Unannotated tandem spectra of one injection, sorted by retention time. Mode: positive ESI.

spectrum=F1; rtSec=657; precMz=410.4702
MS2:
170.0120(5)
368.3872(37)
369.3911(17)
410.4721(100)
//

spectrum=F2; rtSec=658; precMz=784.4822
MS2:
167.9804(6)
184.0726(24)
325.2114(7)
439.2224(7)
482.2638(3)
504.2455(7)
505.2490(2)
741.4471(3)
782.5131(3)
784.4864(100)
//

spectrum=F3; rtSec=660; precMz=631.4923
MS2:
293.2073(7)
313.2722(3)
319.2256(4)
337.2706(5)
349.2372(4)
585.5408(4)
628.4713(5)
629.4774(11)
629.5485(4)
631.4926(100)
//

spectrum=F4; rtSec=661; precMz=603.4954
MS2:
175.0829(8)
203.0814(8)
204.0854(5)
313.2786(5)
321.2431(10)
322.2455(4)
601.3434(4)
601.4896(5)
601.5290(18)
603.4962(100)
//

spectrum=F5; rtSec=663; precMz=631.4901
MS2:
293.2063(2)
294.2124(1)
313.2722(1)
319.2250(1)
339.2900(2)
629.4706(1)
629.5557(1)
631.4907(100)
//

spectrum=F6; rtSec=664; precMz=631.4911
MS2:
293.2099(13)
294.2130(2)
313.2760(1)
319.2282(1)
339.2916(3)
340.2898(1)
349.2402(2)
629.0912(1)
629.5589(2)
631.4914(100)
//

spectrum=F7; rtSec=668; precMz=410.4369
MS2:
172.1720(3)
186.1846(11)
187.1890(3)
200.2045(2)
242.2480(3)
242.2857(2)
408.4226(4)
410.4366(100)
//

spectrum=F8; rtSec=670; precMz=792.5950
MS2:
657.5015(6)
792.5972(100)
//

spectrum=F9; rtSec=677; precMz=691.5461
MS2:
121.0997(3)
339.2873(3)
353.2615(4)
547.4791(7)
659.5185(3)
688.5610(5)
689.5407(3)
691.5469(100)
//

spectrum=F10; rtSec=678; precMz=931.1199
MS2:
87.0446(5)
200.1230(4)
621.4838(4)
707.4567(7)
719.4531(4)
762.4995(13)
763.5037(11)
823.5435(5)
928.6378(5)
931.1205(100)
//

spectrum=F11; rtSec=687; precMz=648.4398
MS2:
351.2236(3)
380.2453(4)
389.2469(4)
409.2620(4)
447.2907(3)
467.3100(7)
563.3763(4)
621.4239(3)
645.5087(4)
648.4398(100)
//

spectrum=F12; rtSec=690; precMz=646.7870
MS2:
389.2522(88)
525.3675(73)
587.4618(100)
//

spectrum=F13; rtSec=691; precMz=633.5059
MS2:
245.2237(3)
263.2399(3)
313.2694(4)
321.2378(20)
337.2725(15)
339.2834(4)
599.5058(4)
619.5311(6)
633.5076(100)
//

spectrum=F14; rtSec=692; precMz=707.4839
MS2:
90.9743(6)
639.4960(100)
640.4965(42)
641.5087(14)
705.5543(4)
//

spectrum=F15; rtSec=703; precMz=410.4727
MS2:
410.4713(100)
//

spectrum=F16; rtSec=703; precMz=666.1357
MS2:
175.1328(63)
447.2911(92)
481.2987(64)
621.4061(69)
651.4313(100)
651.7650(58)
663.4518(70)
//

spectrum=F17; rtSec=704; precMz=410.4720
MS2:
410.4725(100)
//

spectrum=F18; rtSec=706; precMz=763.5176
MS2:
101.0710(100)
102.0739(4)
120.9675(4)
164.0083(11)
439.2229(4)
599.5052(9)
621.4832(11)
622.4981(6)
719.4537(5)
763.5106(4)
//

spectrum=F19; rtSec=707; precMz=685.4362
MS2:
685.4362(100)
//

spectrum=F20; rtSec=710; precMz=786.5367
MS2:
123.0912(12)
124.0872(100)
125.0828(23)
184.0732(4)
495.2636(8)
551.3322(11)
607.3909(13)
608.3945(5)
663.4576(11)
784.4936(6)
//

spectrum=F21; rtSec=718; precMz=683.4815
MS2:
495.2794(3)
615.4963(100)
616.4999(42)
617.5089(8)
679.4623(3)
//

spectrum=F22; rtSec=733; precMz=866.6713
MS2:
309.2812(1)
866.6689(100)
//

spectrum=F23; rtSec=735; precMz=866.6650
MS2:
645.3470(2)
866.6654(100)
//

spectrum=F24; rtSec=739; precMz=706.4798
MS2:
438.2734(6)
452.2809(6)
706.4808(100)
//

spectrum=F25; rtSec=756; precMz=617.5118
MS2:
413.9820(8)
477.9891(9)
540.0037(13)
558.0173(14)
617.5113(100)
//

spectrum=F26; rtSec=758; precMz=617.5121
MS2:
455.9853(25)
477.9880(33)
540.0110(50)
617.5121(100)
//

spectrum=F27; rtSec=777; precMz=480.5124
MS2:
256.2666(9)
480.5155(100)
//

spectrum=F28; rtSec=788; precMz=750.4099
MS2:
709.3808(100)
710.3835(47)
711.3802(50)
712.3842(17)
713.3801(3)
//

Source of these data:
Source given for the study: food metagenome
Instrument: maXis
Preparation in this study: Standard ethanol extraction of food; C18 reversed-phase UHPLC, Bruker maXis Impact, positive polarity LC-MS/MS.
Method: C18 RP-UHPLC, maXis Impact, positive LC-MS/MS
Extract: ethanol
Material: Cashew_nuts_NFS
Study: GFOP - Food - Plate13 complex
Tags: Global FoodOmics, GFOP, food, complex foods, metabolome, microbiome
MassIVE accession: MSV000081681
